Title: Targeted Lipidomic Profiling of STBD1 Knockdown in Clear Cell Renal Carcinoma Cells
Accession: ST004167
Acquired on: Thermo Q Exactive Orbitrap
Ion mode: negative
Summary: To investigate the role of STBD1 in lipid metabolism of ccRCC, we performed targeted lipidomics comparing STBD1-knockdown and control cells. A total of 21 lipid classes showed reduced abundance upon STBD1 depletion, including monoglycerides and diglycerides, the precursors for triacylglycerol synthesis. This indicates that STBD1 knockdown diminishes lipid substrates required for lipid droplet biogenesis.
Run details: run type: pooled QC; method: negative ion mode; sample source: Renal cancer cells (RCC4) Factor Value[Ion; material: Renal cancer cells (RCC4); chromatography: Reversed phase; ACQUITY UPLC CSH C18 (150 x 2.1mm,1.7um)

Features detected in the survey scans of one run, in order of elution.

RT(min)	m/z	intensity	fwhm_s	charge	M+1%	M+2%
3.92	267.8481	1.6e4	13	-	-	-
3.92	269.1553	1.6e4	34	-	-	-
3.92	204.9400	1.6e4	18	-	-	-
3.92	243.1965	1.6e4	47	-	-	-
3.92	275.8796	1.5e4	33	-	-	-
3.92	233.1546	1.5e4	24	-	-	-
3.95	520.9106	1.7e5	13	-	-	-
3.95	255.2330	1.6e5	9	1	17	-
3.95	306.9194	7.5e4	24	-	-	-
3.95	508.8770	6.0e4	24	-	-	-
3.95	386.8624	4.7e4	21	-	-	-
3.95	608.3970	4.2e4	10	-	-	-
3.95	258.9159	4.0e4	8	-	-	-
3.95	458.8895	3.6e4	24	-	-	-
3.95	411.1200	3.6e4	10	-	-	-
3.95	433.8745	3.6e4	13	-	-	-
3.95	644.8517	3.5e4	29	-	-	-
3.95	398.2134	3.2e4	11	-	-	-
3.95	375.8782	3.1e4	22	-	-	-
3.95	323.2207	3.0e4	11	-	-	-
3.95	338.1977	3.0e4	10	-	-	-
3.95	717.3770	2.8e4	8	-	-	-
3.95	322.8872	2.8e4	13	-	-	-
3.95	452.8726	2.7e4	25	-	-	-
3.95	381.2805	2.4e4	25	-	-	-
3.95	285.9089	2.4e4	14	-	-	-
3.95	492.8984	2.4e4	21	-	-	-
3.95	231.8711	2.3e4	11	-	-	-
3.95	376.9040	2.2e4	13	-	-	-
3.95	421.2272	2.2e4	11	-	-	-
3.95	536.8848	2.2e4	29	-	-	-
3.95	468.8969	2.2e4	27	-	-	-
3.95	318.8748	2.1e4	13	-	-	-
3.95	454.8498	2.1e4	14	-	-	-
3.95	265.8507	2.1e4	14	-	-	-
3.95	708.8274	2.1e4	28	-	-	-
3.95	258.9008	2.0e4	14	-	-	-
3.95	322.9054	2.0e4	13	-	-	-
3.95	575.8635	2.0e4	22	-	-	-
3.95	370.8870	1.9e4	22	-	-	-
3.95	415.1178	1.8e4	8	-	-	-
3.95	333.1355	1.6e4	14	-	-	-
3.95	210.9494	1.6e4	16	-	-	-
3.95	476.0863	1.5e4	11	-	-	-
3.98	472.3473	3.7e4	8	-	-	-
3.98	514.1331	2.7e4	11	-	-	-
3.98	724.8734	2.4e4	27	-	-	-
3.98	388.8590	2.1e4	25	-	-	-
3.98	326.2209	2.0e4	16	-	-	-
3.98	444.8916	1.9e4	29	-	-	-
3.98	350.8435	1.9e4	24	-	-	-
3.98	220.1466	1.6e4	24	-	-	-
3.98	232.9147	1.4e4	25	-	-	-
4.00	335.8915	1.6e4	21	-	-	-
4.06	646.4281	2.3e4	8	-	-	-
4.08	426.1721	1.6e5	11	1	31	-
4.08	410.1770	1.5e5	13	1	26	-
4.08	675.4050	4.7e4	10	1	37	-
4.08	416.1432	2.4e4	6	-	-	-
4.08	402.1456	1.7e4	10	-	-	-
4.11	483.2232	4.0e4	8	-	-	-
4.11	379.1799	2.9e4	10	-	-	-
4.11	349.2365	2.6e4	8	-	-	-
4.11	355.0895	2.1e4	11	-	-	-
4.11	289.8857	1.9e4	11	-	-	-
4.11	531.1842	1.8e4	8	-	-	-
4.11	317.9517	1.5e4	13	-	-	-
4.11	456.3020	1.4e4	8	-	-	-
4.14	808.5741	1.7e5	8	1	53	-
4.14	440.2240	1.1e5	11	1	41	-
4.14	1470.1813	7.2e4	6	1	77	-
4.14	455.3190	6.4e4	9	1	33	-
4.14	457.2983	6.2e4	11	1	20	-
4.14	790.5871	5.9e4	6	-	-	-
4.14	431.2989	5.5e4	11	1	27	-
4.14	281.2488	5.3e4	9	1	19	-
4.14	807.5782	4.8e4	6	-	-	-
4.14	706.1871	4.5e4	8	-	-	-
4.14	905.5622	3.8e4	6	1	71	-
4.14	535.1819	3.5e4	8	-	-	-
4.14	397.1690	3.3e4	10	-	-	-
4.14	424.2291	3.0e4	8	-	-	-
4.14	373.0455	2.9e4	8	-	-	-
4.14	532.1827	2.6e4	8	-	-	-
4.14	492.1954	2.5e4	8	-	-	-
4.14	516.1871	2.4e4	8	-	-	-
4.14	482.1662	2.4e4	11	-	-	-
4.14	859.5713	2.2e4	6	-	-	-
4.14	473.2215	2.2e4	6	-	-	-
4.14	441.3034	2.1e4	6	-	-	-
4.14	403.3070	1.8e4	6	-	-	-
4.14	484.1636	1.6e4	11	-	-	-
4.14	521.1893	1.6e4	9	-	-	-
4.16	743.3659	6.5e4	11	1	47	-
4.16	457.2059	4.3e4	6	1	47	-
4.16	781.5556	3.9e4	6	-	-	-
4.16	570.2115	3.0e4	8	-	-	-
4.16	517.1863	2.9e4	11	1	54	99
4.16	477.3142	2.9e4	9	-	-	-
4.16	529.1837	2.7e4	8	-	-	-
4.16	473.3067	2.6e4	9	-	-	-
4.16	581.3697	2.5e4	11	-	-	-
4.16	533.1815	2.2e4	8	-	-	-
4.16	534.1831	2.0e4	8	-	-	-
4.16	456.2185	1.8e4	8	-	-	-
4.16	260.8738	1.8e4	11	-	-	-
4.16	357.2806	1.7e4	6	-	-	-
4.16	700.1693	1.6e4	8	-	-	-
4.16	513.1880	1.6e4	8	-	-	-
4.16	760.3567	1.5e4	9	-	-	-
4.16	213.0767	1.4e4	20	-	-	-
4.16	660.8267	1.4e4	14	-	-	-
4.19	733.3377	6.2e4	11	1	54	39
4.19	697.3605	2.6e4	11	-	-	-
4.19	437.2852	2.1e4	11	-	-	-
4.19	514.2243	1.9e4	11	-	-	-
4.19	502.2037	1.5e4	9	-	-	-
4.39	427.3005	1.5e4	11	-	-	-
4.43	341.2703	1.5e4	23	-	-	-
4.43	407.1900	1.5e4	8	-	-	-
4.47	370.2791	9.3e4	14	1	27	7
4.58	492.3466	5.3e4	13	1	25	-
4.69	669.4594	1.9e4	10	-	-	-
4.74	515.3536	4.0e4	9	1	40	-
4.79	369.1744	4.4e4	10	1	32	-
4.79	398.1769	2.2e4	7	-	-	-
4.81	414.1722	2.0e4	9	-	-	-
4.83	655.4225	3.0e4	10	1	55	-
4.91	346.8720	4.3e4	6	-	-	-
4.91	248.9867	4.1e4	73	-	-	-
4.91	248.9846	4.1e4	85	-	-	-
4.91	395.1901	3.5e4	6	-	-	-
4.91	553.4593	2.7e4	9	-	-	-
4.91	348.8701	2.2e4	17	-	-	-
4.91	212.9107	1.5e4	15	-	-	-
4.91	248.9906	1.4e4	12	-	-	-
4.93	815.4883	2.5e4	24	-	-	-
5.01	459.3276	5.4e4	8	-	-	-
5.01	839.4880	2.1e4	24	-	-	-
5.04	425.3070	1.7e4	8	-	-	-
5.07	458.4226	2.6e4	11	-	-	-
5.07	205.8394	1.8e4	37	-	-	-
5.09	243.9531	4.5e4	43	-	-	-
5.29	578.1419	1.7e5	10	1	38	43
5.29	559.2169	6.8e4	8	1	26	-
5.29	568.1130	4.4e4	8	-	-	-
5.29	765.4722	3.0e4	18	1	61	-
5.29	570.1107	2.9e4	8	1	34	-
5.29	533.2175	1.4e4	10	-	-	-
5.32	479.2247	9.3e4	10	1	36	46
5.32	588.1707	7.2e4	10	1	32	-
5.32	489.2534	3.0e4	10	-	-	-
5.32	638.1530	1.9e4	10	-	-	-
5.32	226.9625	1.9e4	35	-	-	-
5.32	269.1761	1.5e4	23	-	-	-
5.34	431.2476	3.6e4	6	-	-	-
5.34	810.0362	2.8e4	6	-	-	-
5.34	653.4643	2.3e4	8	-	-	-
5.34	721.1475	1.8e4	6	-	-	-
5.34	333.9386	1.6e4	37	-	-	-
5.39	459.3274	7.5e4	11	1	34	-
5.39	1326.7559	4.8e4	6	1	60	-
5.39	650.4419	2.1e4	11	-	-	-
5.39	818.5565	1.8e4	10	-	-	-
5.42	583.3779	7.4e4	8	-	-	-
5.42	505.3332	4.1e4	6	1	37	-
5.42	314.2422	1.5e4	10	-	-	-
5.45	593.4069	6.0e4	8	-	-	-
5.45	1002.4815	2.5e4	13	-	-	-
5.45	923.4625	1.6e4	13	-	-	-
5.48	933.4905	7.8e4	19	-	-	-
5.48	1069.4641	2.2e4	16	-	-	-
5.50	536.3728	3.9e4	8	-	-	-
5.53	1123.6764	5.4e4	6	-	-	-
5.55	474.3625	1.3e5	8	-	-	-
5.55	677.4210	1.2e5	8	1	34	-
5.55	510.8818	9.4e4	19	-	-	-
5.55	288.9367	4.5e4	11	-	-	-
5.55	640.8406	3.1e4	14	-	-	-
5.55	204.9400	2.7e4	13	-	-	-
5.55	432.8656	2.5e4	11	-	-	-
5.55	308.9165	2.5e4	29	-	-	-
5.55	203.0598	2.2e4	14	-	-	-
5.55	210.9494	2.1e4	16	-	-	-
5.55	332.9225	1.8e4	18	-	-	-
5.55	524.8500	1.7e4	14	-	-	-
5.58	460.1457	1.8e5	8	-	-	-
5.58	396.8913	1.6e5	9	-	-	-
5.58	791.4877	1.6e5	11	1	48	-
5.58	439.8887	1.4e5	9	-	-	-
5.58	311.2020	1.4e5	11	1	25	-
5.58	399.1846	1.2e5	6	-	-	-
5.58	656.8854	1.2e5	9	-	-	-
5.58	328.9041	1.2e5	8	-	-	-
5.58	650.8687	1.1e5	11	-	-	-
5.58	371.9012	1.1e5	8	1	38	-
5.58	239.9028	9.6e4	11	-	-	-
5.58	394.8911	9.4e4	9	-	-	-
5.58	841.5032	8.6e4	9	1	36	-
5.58	718.8558	8.2e4	11	-	-	-
